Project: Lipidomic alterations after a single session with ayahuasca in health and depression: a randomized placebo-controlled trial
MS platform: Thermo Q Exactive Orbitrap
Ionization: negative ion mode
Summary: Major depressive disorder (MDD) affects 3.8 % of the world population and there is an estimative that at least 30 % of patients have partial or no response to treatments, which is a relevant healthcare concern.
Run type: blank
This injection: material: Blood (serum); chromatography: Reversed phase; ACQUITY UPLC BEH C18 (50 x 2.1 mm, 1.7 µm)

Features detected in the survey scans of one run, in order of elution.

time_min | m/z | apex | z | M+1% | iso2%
3.29 | 241.1446 | 7.8e4 | - | - | -
3.29 | 471.8830 | 6.9e4 | - | - | -
3.30 | 139.0231 | 8.8e4 | - | - | -
3.30 | 243.9531 | 7.1e4 | - | - | -
3.30 | 543.2846 | 7.1e4 | - | - | -
3.30 | 254.9066 | 6.3e4 | - | - | -
3.32 | 141.0116 | 3.4e5 | - | - | -
3.32 | 178.0146 | 7.4e4 | - | - | -
3.32 | 340.2030 | 6.8e4 | - | - | -
3.33 | 178.0955 | 9.6e4 | - | - | -
3.33 | 327.1806 | 8.3e4 | - | - | -
3.33 | 146.9193 | 8.2e4 | - | - | -
3.33 | 128.0047 | 7.7e4 | - | - | -
3.33 | 457.9982 | 7.4e4 | - | - | -
3.33 | 141.0557 | 6.5e4 | - | - | -
3.33 | 273.8832 | 6.1e4 | - | - | -
3.34 | 125.9002 | 1.6e5 | - | - | -
3.34 | 337.2361 | 7.8e4 | - | - | -
3.34 | 117.0193 | 7.5e4 | - | - | -
3.35 | 256.9194 | 2.4e5 | - | - | -
3.35 | 146.9601 | 1.9e5 | - | - | -
3.35 | 347.8781 | 1.1e5 | - | - | -
3.35 | 217.0866 | 1.0e5 | - | - | -
3.35 | 373.1864 | 8.8e4 | - | - | -
3.35 | 313.1655 | 8.6e4 | - | - | -
3.35 | 235.9208 | 7.4e4 | - | - | -
3.35 | 153.0558 | 7.1e4 | - | - | -
3.35 | 257.2394 | 6.9e4 | - | - | -
3.36 | 348.8755 | 2.3e5 | - | - | -
3.36 | 300.0808 | 7.4e4 | - | - | -
3.36 | 273.1344 | 7.1e4 | - | - | -
3.36 | 315.9350 | 6.7e4 | - | - | -
3.38 | 467.3130 | 1.4e5 | - | - | -
3.38 | 140.9988 | 6.9e4 | - | - | -
3.39 | 371.1706 | 6.6e4 | - | - | -
3.40 | 186.1136 | 1.0e5 | - | - | -
3.41 | 452.2938 | 9.3e4 | - | - | -
3.41 | 534.8203 | 6.2e4 | - | - | -
3.43 | 140.9721 | 1.6e5 | - | - | -
3.43 | 431.8350 | 9.2e4 | - | - | -
3.43 | 274.8798 | 8.5e4 | - | - | -
3.43 | 396.1466 | 8.4e4 | - | - | -
3.43 | 146.9182 | 8.1e4 | - | - | -
3.43 | 153.0387 | 7.9e4 | - | - | -
3.43 | 217.1081 | 7.0e4 | - | - | -
3.43 | 301.1295 | 7.0e4 | - | - | -
3.43 | 301.0776 | 6.2e4 | - | - | -
3.44 | 654.8079 | 7.4e4 | - | - | -
3.44 | 329.1606 | 7.2e4 | - | - | -
3.44 | 370.9231 | 6.4e4 | - | - | -
3.45 | 294.9427 | 7.8e4 | - | - | -
3.45 | 188.0106 | 7.2e4 | - | - | -
3.46 | 350.8605 | 8.4e4 | - | - | -
3.49 | 125.9000 | 1.8e5 | - | - | -
3.49 | 216.9191 | 1.2e5 | - | - | -
3.49 | 493.3386 | 6.3e4 | - | - | -
3.49 | 229.1080 | 6.3e4 | - | - | -
3.50 | 155.0083 | 8.8e4 | - | - | -
3.50 | 141.0261 | 8.2e4 | - | - | -
3.50 | 219.9991 | 8.2e4 | - | - | -
3.50 | 517.0036 | 7.2e4 | - | - | -
3.50 | 225.1134 | 6.9e4 | - | - | -
3.50 | 206.9804 | 6.8e4 | - | - | -
3.50 | 335.8964 | 6.6e4 | - | - | -
3.51 | 146.9600 | 2.0e5 | - | - | -
3.51 | 141.0626 | 1.4e5 | - | - | -
3.51 | 259.1187 | 8.8e4 | - | - | -
3.51 | 136.9360 | 8.1e4 | - | - | -
3.51 | 144.0277 | 7.0e4 | - | - | -
3.51 | 470.8282 | 6.8e4 | - | - | -
3.52 | 125.8999 | 1.5e5 | - | - | -
3.52 | 169.9360 | 9.5e4 | - | - | -
3.52 | 231.0873 | 8.6e4 | - | - | -
3.52 | 318.0367 | 8.6e4 | - | - | -
3.52 | 214.8329 | 6.6e4 | - | - | -
3.52 | 139.0765 | 6.5e4 | - | - | -
3.52 | 280.2364 | 6.5e4 | - | - | -
3.52 | 208.0325 | 6.1e4 | - | - | -
3.53 | 246.9942 | 7.1e4 | - | - | -
3.53 | 274.9623 | 6.8e4 | - | - | -
3.54 | 134.8651 | 1.9e5 | - | - | -
3.54 | 301.1293 | 7.5e4 | - | - | -
3.56 | 225.1496 | 7.8e4 | - | - | -
3.56 | 368.8829 | 6.6e4 | - | - | -
3.56 | 436.8583 | 6.3e4 | - | - | -
3.57 | 257.1031 | 7.6e4 | - | - | -
3.58 | 140.9724 | 1.5e5 | - | - | -
3.58 | 158.9390 | 1.4e5 | - | - | -
3.58 | 444.2629 | 7.5e4 | - | - | -
3.59 | 136.8631 | 1.0e5 | - | - | -
3.61 | 141.0117 | 3.1e5 | - | - | -
3.61 | 172.1061 | 6.7e4 | - | - | -
3.62 | 217.0857 | 1.0e5 | - | - | -
3.62 | 491.2460 | 6.2e4 | - | - | -
3.63 | 457.9985 | 7.3e4 | - | - | -
3.63 | 396.1459 | 7.0e4 | - | - | -
3.64 | 146.9718 | 1.8e5 | - | - | -
3.67 | 125.9001 | 1.7e5 | - | - | -
3.67 | 285.2071 | 6.8e4 | - | - | -
3.67 | 197.0819 | 6.2e4 | - | - | -
